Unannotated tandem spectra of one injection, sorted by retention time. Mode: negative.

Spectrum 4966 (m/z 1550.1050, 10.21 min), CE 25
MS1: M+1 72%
104.4807 | 7; 129.9621 | 6; 134.5585 | 6; 143.8210 | 7; 178.3627 | 8; 185.2473 | 7; 204.7219 | 7; 209.6109 | 6; 211.7077 | 6; 229.3413 | 7; 242.4124 | 6; 283.2678 | 54; 327.2312 | 100; 480.3106 | 13; 790.5334 | 91; 1473.0549 | 7

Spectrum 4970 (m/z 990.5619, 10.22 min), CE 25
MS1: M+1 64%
84.0430 | 5; 112.9837 | 100; 178.1418 | 5; 180.9703 | 6; 254.2999 | 5; 404.2720 | 4; 988.1246 | 5

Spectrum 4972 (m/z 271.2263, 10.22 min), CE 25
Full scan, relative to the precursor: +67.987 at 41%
225.2203 | 5; 271.2256 | 100

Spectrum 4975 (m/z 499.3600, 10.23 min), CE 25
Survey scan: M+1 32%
97.0637 | 7; 125.0953 | 82; 187.0956 | 45; 230.9478 | 8; 243.1227 | 45; 255.2308 | 100; 261.1320 | 46; 467.3186 | 8; 499.3645 | 62

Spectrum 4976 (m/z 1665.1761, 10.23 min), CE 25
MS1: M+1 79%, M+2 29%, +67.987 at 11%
259.2410 | 5; 283.2621 | 37; 303.2306 | 100; 508.3374 | 9; 794.5655 | 75; 795.5716 | 5

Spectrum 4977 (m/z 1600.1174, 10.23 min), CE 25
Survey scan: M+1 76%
78.9573 | 4; 196.0351 | 6; 228.8009 | 4; 283.2361 | 17; 283.2680 | 54; 301.5495 | 5; 327.2308 | 99; 480.3072 | 17; 790.5341 | 100; 1337.6138 | 4

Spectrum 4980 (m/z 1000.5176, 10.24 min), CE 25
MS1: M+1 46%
102.9467 | 38; 145.9409 | 8; 146.9368 | 100; 190.9261 | 49; 234.8252 | 6

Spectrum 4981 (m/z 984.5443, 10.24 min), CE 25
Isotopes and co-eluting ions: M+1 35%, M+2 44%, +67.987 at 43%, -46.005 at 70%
110.9332 | 4; 118.9643 | 6; 146.9592 | 38; 174.9543 | 100

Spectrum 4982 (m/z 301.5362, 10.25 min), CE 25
110.9898 | 50; 226.8967 | 100; 226.9215 | 70

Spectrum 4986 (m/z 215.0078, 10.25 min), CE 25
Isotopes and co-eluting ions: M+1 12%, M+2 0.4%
214.9582 | 1; 215.0078 | 100

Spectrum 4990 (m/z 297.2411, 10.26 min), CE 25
279.2299 | 2; 297.2410 | 100

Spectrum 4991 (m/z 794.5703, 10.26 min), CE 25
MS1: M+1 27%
259.2410 | 7; 283.2622 | 43; 303.2307 | 100; 508.3366 | 8; 794.5646 | 20

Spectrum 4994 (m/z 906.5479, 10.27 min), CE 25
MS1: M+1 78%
79.9554 | 6; 96.9584 | 100

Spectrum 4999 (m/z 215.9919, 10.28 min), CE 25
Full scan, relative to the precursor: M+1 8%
144.0070 | 2; 215.9914 | 100

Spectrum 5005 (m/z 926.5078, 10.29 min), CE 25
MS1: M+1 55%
96.0899 | 9; 108.0597 | 9; 110.9288 | 10; 112.9838 | 69; 138.1237 | 11; 184.9028 | 9; 239.1144 | 10; 283.2621 | 34; 327.2309 | 77; 574.6019 | 10; 790.5319 | 100; 858.5312 | 11; 867.7860 | 12

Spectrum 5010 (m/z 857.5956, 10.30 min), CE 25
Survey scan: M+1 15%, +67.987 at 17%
96.9582 | 13; 110.9249 | 5; 166.8715 | 4; 168.0412 | 6; 224.0666 | 5; 260.2440 | 5; 283.2627 | 39; 284.2654 | 41; 285.2685 | 21; 303.2307 | 80; 304.2341 | 100; 305.2375 | 60; 306.2390 | 15; 509.3391 | 8; 510.3438 | 8; 511.3451 | 4; 796.5736 | 27; 797.5746 | 61; 811.6735 | 4

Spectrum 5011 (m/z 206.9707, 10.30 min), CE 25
118.9911 | 15; 162.9809 | 100; 206.9708 | 47

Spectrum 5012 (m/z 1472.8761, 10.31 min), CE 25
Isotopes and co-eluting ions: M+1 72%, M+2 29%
87.0069 | 67; 231.1987 | 36; 306.0811 | 100; 411.2619 | 32; 499.4046 | 39; 871.6058 | 40; 1472.8629 | 66

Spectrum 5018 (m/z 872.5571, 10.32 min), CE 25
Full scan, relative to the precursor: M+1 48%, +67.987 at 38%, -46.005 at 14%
112.9838 | 100

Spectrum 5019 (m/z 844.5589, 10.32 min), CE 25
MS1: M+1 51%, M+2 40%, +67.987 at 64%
281.2435 | 4; 283.2619 | 32; 303.2305 | 100; 333.8878 | 4; 508.3321 | 10; 776.5437 | 7; 794.5648 | 46

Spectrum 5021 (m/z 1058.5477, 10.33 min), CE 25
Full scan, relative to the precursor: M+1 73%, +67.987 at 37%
112.9838 | 100; 136.9086 | 4; 180.9707 | 12; 248.9587 | 7

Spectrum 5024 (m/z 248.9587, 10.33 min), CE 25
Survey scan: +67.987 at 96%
112.9838 | 100; 180.9113 | 13

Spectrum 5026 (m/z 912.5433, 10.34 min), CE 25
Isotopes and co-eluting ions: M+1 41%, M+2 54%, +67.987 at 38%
102.9550 | 100; 112.9839 | 7; 126.9035 | 33; 216.1818 | 7; 223.1624 | 7; 230.8848 | 10; 271.0174 | 6; 307.2635 | 9; 308.2878 | 7; 408.7234 | 7; 661.3960 | 8; 697.4218 | 7; 776.5526 | 13

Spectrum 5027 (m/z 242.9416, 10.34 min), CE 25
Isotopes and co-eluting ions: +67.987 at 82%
146.9593 | 28; 174.9541 | 100

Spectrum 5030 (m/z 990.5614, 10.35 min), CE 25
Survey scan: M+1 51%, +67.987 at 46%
112.9838 | 100; 180.9713 | 7

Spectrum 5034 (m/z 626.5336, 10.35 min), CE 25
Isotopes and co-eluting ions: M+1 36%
89.0226 | 100; 228.2301 | 18; 527.2712 | 9

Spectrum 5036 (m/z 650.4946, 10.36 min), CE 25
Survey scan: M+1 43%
84.9532 | 8; 112.9837 | 100; 270.8795 | 8; 271.1468 | 8; 335.2579 | 10; 344.2276 | 8

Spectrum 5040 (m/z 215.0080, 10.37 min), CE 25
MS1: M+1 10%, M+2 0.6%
214.9585 | 1; 215.0078 | 100; 215.1270 | 1

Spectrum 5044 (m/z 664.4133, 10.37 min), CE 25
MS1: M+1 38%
126.9031 | 100

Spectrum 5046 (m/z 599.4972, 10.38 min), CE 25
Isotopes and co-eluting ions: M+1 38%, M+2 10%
160.0718 | 24; 177.0641 | 22; 301.5355 | 100; 384.7195 | 24

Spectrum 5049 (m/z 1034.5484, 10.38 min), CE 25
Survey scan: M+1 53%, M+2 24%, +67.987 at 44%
112.9838 | 100; 180.9708 | 9; 248.9577 | 5

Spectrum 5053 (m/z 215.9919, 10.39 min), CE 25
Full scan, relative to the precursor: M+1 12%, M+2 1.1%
144.0074 | 2; 215.9915 | 100

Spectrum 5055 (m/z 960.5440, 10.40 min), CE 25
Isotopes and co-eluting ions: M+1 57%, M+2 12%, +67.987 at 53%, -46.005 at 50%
118.9645 | 4; 146.9593 | 33; 174.9542 | 100

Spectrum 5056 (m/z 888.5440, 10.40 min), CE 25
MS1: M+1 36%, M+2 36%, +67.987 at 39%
98.2571 | 6; 102.9551 | 100; 130.3044 | 5; 153.9124 | 5; 301.5260 | 13

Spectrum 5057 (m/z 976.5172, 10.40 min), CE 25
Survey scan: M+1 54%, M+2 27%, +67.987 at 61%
102.9470 | 40; 146.9367 | 100; 190.9263 | 46; 617.3390 | 4

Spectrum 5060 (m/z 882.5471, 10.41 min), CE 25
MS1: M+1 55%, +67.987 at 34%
96.9583 | 100

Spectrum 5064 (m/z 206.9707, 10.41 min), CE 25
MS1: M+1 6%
118.9912 | 16; 162.9809 | 100; 206.9706 | 45

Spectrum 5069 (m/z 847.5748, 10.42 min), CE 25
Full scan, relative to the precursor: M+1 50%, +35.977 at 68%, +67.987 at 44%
87.6468 | 15; 301.5450 | 100; 726.7629 | 15

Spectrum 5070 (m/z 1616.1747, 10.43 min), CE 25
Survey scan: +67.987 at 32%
279.2308 | 100; 283.2621 | 33; 508.3373 | 6; 770.5657 | 75; 771.5692 | 4

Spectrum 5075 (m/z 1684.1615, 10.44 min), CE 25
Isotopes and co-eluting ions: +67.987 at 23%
112.9837 | 100; 279.2303 | 19; 283.2614 | 6; 770.5647 | 12

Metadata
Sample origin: Mus musculus
Mass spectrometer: Thermo Q Exactive Plus Orbitrap
Study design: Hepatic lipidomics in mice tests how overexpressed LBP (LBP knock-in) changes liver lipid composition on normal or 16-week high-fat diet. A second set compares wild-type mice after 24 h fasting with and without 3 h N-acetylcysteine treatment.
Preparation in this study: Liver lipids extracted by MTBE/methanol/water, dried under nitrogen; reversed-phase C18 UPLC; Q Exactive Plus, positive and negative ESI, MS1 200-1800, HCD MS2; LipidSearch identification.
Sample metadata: material: liver; genotype: wild type; treatment: high-fat diet; time: 16 weeks; method: negative mode, reversed phase C18
Data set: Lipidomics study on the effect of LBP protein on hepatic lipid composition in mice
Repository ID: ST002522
